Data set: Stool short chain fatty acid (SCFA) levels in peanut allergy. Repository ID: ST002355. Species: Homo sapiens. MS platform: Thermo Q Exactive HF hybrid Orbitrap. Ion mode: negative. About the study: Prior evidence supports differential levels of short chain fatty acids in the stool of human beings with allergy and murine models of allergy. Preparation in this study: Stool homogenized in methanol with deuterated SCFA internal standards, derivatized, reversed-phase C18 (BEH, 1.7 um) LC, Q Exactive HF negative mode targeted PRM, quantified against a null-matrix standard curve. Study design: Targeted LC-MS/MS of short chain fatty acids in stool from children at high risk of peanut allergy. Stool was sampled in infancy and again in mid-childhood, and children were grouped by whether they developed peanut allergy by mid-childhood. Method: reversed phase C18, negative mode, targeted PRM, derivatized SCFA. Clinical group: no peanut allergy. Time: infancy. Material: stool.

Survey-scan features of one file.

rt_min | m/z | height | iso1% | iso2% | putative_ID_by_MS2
8.22 | 182.101 | 3.5e4 | - | - |
8.22 | 203.936 | 3.4e4 | - | - |
8.22 | 427.988 | 3.1e4 | - | - |
8.23 | 448.203 | 2.0e5 | 23 | - |
8.23 | 268.094 | 8.2e4 | - | - |
8.23 | 243.947 | 3.2e4 | - | - |
8.23 | 340.103 | 3.1e4 | - | - |
8.23 | 352.854 | 2.9e4 | - | - |
8.23 | 222.088 | 1.3e7 | 10 | 1 | C10H12N3O3-
8.23 | 223.085 | 1.5e5 | - | - |
8.23 | 367.011 | 3.8e4 | - | - |
8.24 | 258.065 | 1.1e6 | 12 | 32 | C10H13ClN3O3-
8.24 | 285.084 | 2.4e5 | - | - |
8.24 | 290.076 | 6.1e4 | - | - |
8.24 | 213.104 | 7.6e4 | - | - |
8.24 | 475.268 | 4.2e4 | 46 | - |
8.25 | 434.998 | 4.0e4 | - | - |
8.25 | 453.286 | 1.4e5 | 26 | - |
8.25 | 407.280 | 1.0e5 | 25 | - |
8.25 | 336.081 | 3.6e4 | - | - |
8.26 | 458.143 | 7.7e4 | 24 | - |
8.26 | 215.009 | 5.0e4 | - | - |
8.26 | 318.979 | 5.4e4 | - | - |
8.26 | 320.977 | 3.7e4 | - | - |
8.27 | 213.104 | 6.4e4 | - | - |
8.31 | 255.070 | 1.8e5 | - | - |
8.32 | 313.112 | 2.9e4 | 17 | - |
8.37 | 205.839 | 4.1e4 | - | - |
8.38 | 357.138 | 6.6e4 | - | - |
8.41 | 157.011 | 7.3e4 | - | - |
8.47 | 343.159 | 1.5e5 | - | - |
8.50 | 306.073 | 3.7e4 | 14 | - |
8.50 | 300.099 | 1.0e5 | 15 | - |
8.50 | 346.105 | 7.3e4 | 19 | - |
8.50 | 336.076 | 3.0e4 | 20 | 39 |
8.50 | 363.095 | 5.8e4 | 16 | - |
8.56 | 215.868 | 4.6e4 | - | - |
8.67 | 379.234 | 6.3e4 | 22 | - |
8.69 | 387.106 | 3.4e4 | 26 | - |
8.69 | 373.090 | 1.9e5 | 19 | - |
8.70 | 329.143 | 3.3e4 | - | - |
8.71 | 211.097 | 1.9e5 | - | - |
8.71 | 341.143 | 4.5e4 | 19 | - |
8.71 | 207.836 | 4.4e4 | - | - |
8.71 | 279.085 | 3.7e4 | - | - |
8.74 | 417.117 | 4.9e4 | 19 | - |
8.77 | 357.174 | 7.7e4 | 19 | - |
8.81 | 471.242 | 3.4e4 | 29 | - |
8.85 | 165.978 | 1.0e5 | - | - |
8.85 | 263.878 | 2.0e5 | 7 | 68 |
8.86 | 327.127 | 5.3e4 | 16 | - |
8.86 | 357.138 | 6.7e4 | 20 | - |
8.86 | 343.122 | 3.1e4 | 17 | - |
8.87 | 455.096 | 1.4e5 | 20 | - |
8.87 | 194.924 | 5.2e4 | - | - |
8.88 | 483.333 | 3.2e4 | 39 | - |
8.96 | 357.174 | 7.6e4 | 20 | - |
8.97 | 401.122 | 9.1e4 | 18 | - |
8.99 | 237.111 | 3.1e4 | - | - |
9.00 | 215.128 | 1.7e5 | 13 | - |
9.02 | 213.015 | 5.0e4 | - | - |
9.03 | 341.143 | 1.2e5 | - | - |
9.12 | 471.242 | 1.1e5 | 23 | - |
9.13 | 401.122 | 3.1e4 | 23 | - |
9.13 | 325.112 | 4.1e4 | 16 | - |
9.15 | 245.160 | 6.0e5 | 12 | - |
9.16 | 244.154 | 7.1e4 | - | - |
9.16 | 308.156 | 6.7e4 | 11 | - |
9.16 | 281.137 | 5.1e4 | 14 | 31 |
9.16 | 171.980 | 1.2e5 | 8 | 35 |
9.16 | 311.132 | 8.5e4 | 16 | - |
9.18 | 453.286 | 1.2e6 | 28 | 5 |
9.18 | 407.280 | 5.2e5 | 26 | 4 |
9.18 | 475.268 | 2.7e5 | 29 | 4 |
9.18 | 443.257 | 1.1e5 | 29 | 33 |
9.18 | 465.239 | 4.3e4 | 28 | 30 |
9.19 | 443.096 | 1.8e5 | 20 | - |
9.21 | 487.237 | 4.9e4 | 29 | - |
9.21 | 332.995 | 3.0e4 | - | - |
9.22 | 236.104 | 2.0e6 | 12 | 1 |
9.22 | 272.081 | 1.4e5 | 13 | 40 |
9.22 | 299.100 | 1.3e5 | 12 | - |
9.22 | 183.004 | 1.2e5 | 8 | - |
9.23 | 215.009 | 3.6e4 | - | - |
9.25 | 368.890 | 3.2e4 | - | - |
9.25 | 298.156 | 3.0e5 | - | - |
9.25 | 359.154 | 1.9e5 | - | - |
9.25 | 313.166 | 6.9e4 | 22 | - |
9.26 | 307.051 | 4.4e4 | - | - |
9.26 | 246.231 | 3.2e4 | - | - |
9.27 | 363.097 | 9.9e4 | - | - |
9.27 | 170.943 | 6.8e4 | - | - |
9.27 | 380.054 | 4.8e4 | - | - |
9.28 | 458.071 | 2.1e5 | 20 | - |
9.28 | 343.137 | 1.8e5 | 14 | - |
9.28 | 344.049 | 1.5e5 | - | - |
9.28 | 457.065 | 2.9e4 | - | - |
9.29 | 245.160 | 9.3e7 | 11 | - |
9.29 | 281.137 | 8.3e6 | 12 | 32 |
9.29 | 308.156 | 2.0e6 | 11 | 2 |
